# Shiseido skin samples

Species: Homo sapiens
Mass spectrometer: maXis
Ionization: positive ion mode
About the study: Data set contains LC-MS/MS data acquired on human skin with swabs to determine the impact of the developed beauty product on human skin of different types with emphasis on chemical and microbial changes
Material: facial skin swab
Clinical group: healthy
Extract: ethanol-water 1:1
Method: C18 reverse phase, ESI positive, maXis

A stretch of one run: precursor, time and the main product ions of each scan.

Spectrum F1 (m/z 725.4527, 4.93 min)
119.086 / 100%
167.075 / 86%
177.108 / 61%
237.167 / 62%
341.216 / 79%
465.818 / 83%
507.302 / 62%
508.239 / 86%
527.338 / 70%
556.335 / 75%
562.129 / 63%
570.290 / 88%
615.038 / 63%
617.377 / 75%
628.860 / 83%
633.023 / 74%
653.360 / 80%
659.530 / 61%
686.353 / 78%
701.353 / 74%
707.298 / 76%
723.430 / 92%

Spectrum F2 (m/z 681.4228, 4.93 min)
103.074 / 100%
131.108 / 79%
161.121 / 93%
188.104 / 55%
190.157 / 55%
267.182 / 59%
308.194 / 61%
395.776 / 95%
424.261 / 71%
474.271 / 63%
491.273 / 56%
494.734 / 52%
506.839 / 72%
540.631 / 74%
551.619 / 65%
570.736 / 62%
608.722 / 76%
640.382 / 75%
678.364 / 58%
679.336 / 65%
679.406 / 53%
679.441 / 56%

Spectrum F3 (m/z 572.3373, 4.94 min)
87.043 / 8%
103.076 / 37%
121.083 / 10%
147.102 / 12%
157.123 / 17%
161.119 / 10%
177.113 / 11%
179.128 / 9%
194.907 / 13%
266.846 / 8%
273.140 / 9%
327.205 / 9%
359.385 / 10%
385.257 / 9%
431.842 / 12%
465.818 / 10%
476.314 / 9%
498.819 / 8%
569.354 / 17%
569.836 / 9%
569.882 / 11%
572.345 / 100%

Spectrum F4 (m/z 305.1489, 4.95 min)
133.062 / 50%
182.127 / 81%
193.050 / 67%
208.161 / 66%
245.077 / 100%
246.157 / 63%
275.251 / 39%
277.099 / 60%
285.166 / 49%
285.285 / 73%
286.916 / 84%
287.209 / 62%
303.131 / 51%

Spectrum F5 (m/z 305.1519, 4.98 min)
115.075 / 6%
133.053 / 8%
149.061 / 10%
207.052 / 7%
212.036 / 10%
221.134 / 10%
225.217 / 7%
227.061 / 8%
229.194 / 9%
248.896 / 3%
267.912 / 10%
269.253 / 6%
272.815 / 6%
276.912 / 11%
282.007 / 6%
285.273 / 8%
287.134 / 7%
288.196 / 4%
288.924 / 8%
290.152 / 4%
302.917 / 6%
305.155 / 100%

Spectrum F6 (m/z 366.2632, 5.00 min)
111.076 / 25%
131.106 / 42%
156.076 / 100%
170.080 / 62%
213.139 / 42%
219.010 / 9%
236.162 / 22%
265.932 / 56%
275.199 / 33%
279.884 / 34%
281.179 / 25%
291.909 / 31%
301.872 / 15%
303.132 / 33%
305.254 / 33%
321.845 / 24%
348.006 / 37%
348.266 / 77%
357.994 / 35%
358.368 / 47%

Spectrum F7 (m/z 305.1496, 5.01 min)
159.119 / 100%
169.091 / 25%
224.050 / 68%
229.087 / 73%
236.242 / 88%
237.160 / 43%
240.924 / 59%
250.266 / 46%
256.267 / 55%
263.076 / 32%
264.256 / 22%
268.256 / 52%
279.069 / 66%
286.271 / 69%
287.274 / 82%
289.237 / 67%
303.185 / 74%

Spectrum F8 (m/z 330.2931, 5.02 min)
211.205 / 15%
212.869 / 13%
249.254 / 9%
264.272 / 32%
265.279 / 11%
274.247 / 13%
282.880 / 8%
290.888 / 12%
292.259 / 13%
293.902 / 9%
294.280 / 100%
295.281 / 41%
308.042 / 8%
309.032 / 8%
310.906 / 9%
311.880 / 9%
312.288 / 39%
313.205 / 13%
313.289 / 11%
316.907 / 10%
319.914 / 8%
330.297 / 66%

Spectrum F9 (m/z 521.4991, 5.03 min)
83.086 / 18%
103.074 / 100%
117.089 / 35%
133.086 / 58%
147.103 / 46%
161.114 / 16%
165.103 / 28%
177.111 / 26%
189.117 / 21%
191.128 / 47%
205.140 / 18%
213.118 / 29%
219.139 / 21%
253.147 / 23%
371.958 / 16%
387.211 / 15%
395.234 / 18%
427.875 / 17%
447.256 / 19%
463.459 / 16%
498.486 / 20%
507.503 / 33%

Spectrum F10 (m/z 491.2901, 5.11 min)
87.080 / 12%
89.059 / 14%
101.060 / 14%
103.074 / 90%
117.091 / 100%
118.095 / 16%
131.105 / 25%
133.087 / 33%
138.092 / 9%
147.101 / 81%
161.115 / 36%
175.134 / 12%
177.109 / 30%
194.122 / 20%
235.153 / 11%
267.169 / 19%
282.170 / 10%
299.183 / 10%
488.293 / 46%
488.798 / 37%
488.812 / 41%
489.316 / 56%

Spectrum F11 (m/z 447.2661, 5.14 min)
104.079 / 32%
143.083 / 39%
165.096 / 33%
175.132 / 59%
191.126 / 100%
192.127 / 44%
229.163 / 50%
231.117 / 41%
239.143 / 38%
239.933 / 32%
253.909 / 36%
267.163 / 49%
303.168 / 35%
329.885 / 32%
340.872 / 33%
367.861 / 37%
379.844 / 36%
387.861 / 37%
429.985 / 34%
441.221 / 36%
444.803 / 36%
445.271 / 38%

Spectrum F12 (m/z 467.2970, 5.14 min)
89.063 / 22%
103.076 / 100%
117.092 / 53%
131.107 / 51%
133.084 / 65%
147.100 / 60%
148.107 / 23%
161.118 / 24%
177.111 / 34%
191.124 / 29%
199.100 / 23%
223.148 / 22%
267.183 / 25%
300.916 / 23%
322.727 / 21%
330.198 / 20%
347.194 / 22%
371.347 / 25%
390.873 / 22%
429.845 / 28%
461.270 / 23%
465.251 / 20%

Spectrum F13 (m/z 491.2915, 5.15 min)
101.096 / 48%
103.073 / 99%
117.092 / 49%
131.102 / 92%
133.083 / 74%
143.099 / 38%
161.116 / 100%
175.111 / 38%
180.109 / 46%
194.117 / 47%
205.036 / 37%
271.150 / 43%
304.687 / 36%
326.195 / 44%
333.807 / 57%
352.788 / 38%
406.363 / 37%
477.301 / 54%
484.315 / 43%
488.296 / 81%
488.868 / 62%
489.334 / 75%

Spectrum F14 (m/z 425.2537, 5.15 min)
87.061 / 10%
91.054 / 8%
103.072 / 24%
117.087 / 7%
131.109 / 5%
133.083 / 13%
147.100 / 8%
175.128 / 6%
177.105 / 7%
194.108 / 8%
227.118 / 7%
233.897 / 7%
252.159 / 7%
311.250 / 6%
315.809 / 6%
324.846 / 7%
352.850 / 7%
357.229 / 7%
399.803 / 9%
400.011 / 7%
423.252 / 15%
425.260 / 100%

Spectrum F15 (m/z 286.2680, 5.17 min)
96.088 / 5%
107.086 / 5%
189.040 / 4%
190.131 / 5%
195.904 / 8%
197.193 / 11%
238.252 / 14%
239.252 / 5%
257.883 / 5%
268.264 / 100%
268.302 / 4%
269.266 / 36%
269.312 / 6%
284.119 / 5%

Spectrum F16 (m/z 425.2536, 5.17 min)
89.059 / 10%
103.074 / 16%
117.092 / 52%
161.116 / 13%
206.042 / 17%
233.123 / 20%
251.133 / 14%
252.151 / 13%
266.951 / 13%
267.947 / 15%
273.098 / 17%
304.921 / 18%
347.199 / 15%
350.857 / 17%
368.879 / 11%
372.155 / 13%
377.191 / 11%
405.866 / 12%
405.994 / 11%
407.987 / 11%
417.285 / 12%
425.259 / 100%

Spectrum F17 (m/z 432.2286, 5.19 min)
87.045 / 6%
91.052 / 7%
99.080 / 4%
103.074 / 4%
107.084 / 7%
111.043 / 7%
119.084 / 100%
120.086 / 16%
133.061 / 6%
135.080 / 31%
136.083 / 11%
161.102 / 5%
166.036 / 9%
227.086 / 4%
233.071 / 6%
281.137 / 18%
297.124 / 6%
300.111 / 15%
367.145 / 30%
367.652 / 9%
415.211 / 79%
416.212 / 19%

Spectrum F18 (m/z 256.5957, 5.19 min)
107.082 / 24%
111.015 / 12%
135.079 / 72%
144.963 / 14%
155.000 / 17%
169.053 / 35%
173.017 / 13%
178.036 / 17%
178.059 / 30%
191.022 / 43%
203.015 / 14%
206.031 / 13%
212.083 / 12%
214.078 / 17%
227.081 / 28%
228.098 / 12%
233.056 / 19%
236.085 / 32%
236.216 / 16%
239.149 / 31%
245.090 / 43%
254.100 / 100%

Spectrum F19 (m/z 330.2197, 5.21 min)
84.044 / 7%
102.054 / 16%
130.049 / 88%
131.051 / 7%
148.059 / 100%
183.172 / 11%
312.214 / 6%

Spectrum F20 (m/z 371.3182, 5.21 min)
268.262 / 100%
269.265 / 16%

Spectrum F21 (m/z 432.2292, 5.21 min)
103.078 / 7%
119.085 / 100%
133.083 / 7%
135.080 / 9%
141.091 / 9%
174.102 / 9%
202.093 / 10%
205.016 / 11%
235.156 / 7%
273.846 / 12%
281.135 / 9%
282.136 / 8%
286.100 / 7%
328.893 / 8%
358.840 / 8%
387.294 / 8%
391.122 / 9%
398.689 / 7%
403.225 / 8%
415.207 / 49%
416.215 / 33%
423.684 / 10%

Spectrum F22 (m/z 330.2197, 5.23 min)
84.044 / 8%
102.055 / 17%
130.049 / 79%
131.052 / 4%
148.060 / 100%
149.065 / 4%
183.172 / 10%
312.215 / 8%

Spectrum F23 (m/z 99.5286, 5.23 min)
97.030 / 100%

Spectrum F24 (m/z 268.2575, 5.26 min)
111.115 / 11%
127.152 / 5%
176.910 / 8%
211.125 / 10%
248.937 / 9%
251.121 / 10%
252.087 / 11%
268.261 / 100%

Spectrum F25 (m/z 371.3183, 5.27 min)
268.263 / 100%
269.264 / 15%

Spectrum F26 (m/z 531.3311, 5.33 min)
87.077 / 28%
89.055 / 30%
103.076 / 100%
117.091 / 54%
133.085 / 77%
147.100 / 93%
148.111 / 21%
151.080 / 22%
161.119 / 75%
177.110 / 48%
179.125 / 34%
221.137 / 27%
222.146 / 21%
238.171 / 22%
281.191 / 26%
315.180 / 19%
358.181 / 19%
437.845 / 24%
448.062 / 27%
528.811 / 34%
529.298 / 59%
529.809 / 23%

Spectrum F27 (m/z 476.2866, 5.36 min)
87.082 / 21%
103.075 / 69%
117.091 / 58%
131.105 / 26%
147.101 / 100%
161.116 / 68%
163.009 / 24%
175.101 / 23%
187.110 / 21%
199.092 / 28%
205.144 / 36%
219.155 / 23%
357.218 / 21%
387.236 / 28%
394.268 / 23%
403.234 / 22%
418.496 / 24%
426.998 / 26%
473.287 / 66%
473.791 / 38%
474.276 / 25%
474.319 / 75%

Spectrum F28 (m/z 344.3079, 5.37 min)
83.044 / 5%
91.052 / 5%
93.069 / 6%
209.047 / 5%
231.113 / 4%
240.228 / 8%
249.936 / 4%
276.269 / 6%
278.280 / 8%
287.119 / 6%
291.264 / 4%
307.909 / 5%
308.293 / 100%
309.297 / 16%
323.910 / 6%
326.300 / 12%
326.329 / 5%
335.116 / 7%
342.296 / 10%

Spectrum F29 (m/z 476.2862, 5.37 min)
81.033 / 49%
103.075 / 89%
117.091 / 100%
117.125 / 37%
131.102 / 62%
133.087 / 54%
134.097 / 59%
147.101 / 75%
148.107 / 44%
161.121 / 54%
177.121 / 44%
191.125 / 65%
216.130 / 37%
231.136 / 37%
285.171 / 35%
297.843 / 65%
333.174 / 45%
401.253 / 63%
449.257 / 37%
473.276 / 89%
473.785 / 56%
474.314 / 57%

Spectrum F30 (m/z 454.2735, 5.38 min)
87.081 / 28%
103.072 / 35%
117.092 / 100%
118.096 / 35%
123.115 / 22%
133.086 / 48%
147.101 / 28%
161.115 / 45%
162.069 / 29%
162.125 / 23%
165.099 / 31%
178.121 / 27%
187.110 / 28%
205.142 / 26%
230.153 / 26%
267.169 / 29%
296.826 / 33%
306.333 / 22%
359.705 / 23%
359.826 / 23%
413.883 / 22%
451.771 / 98%
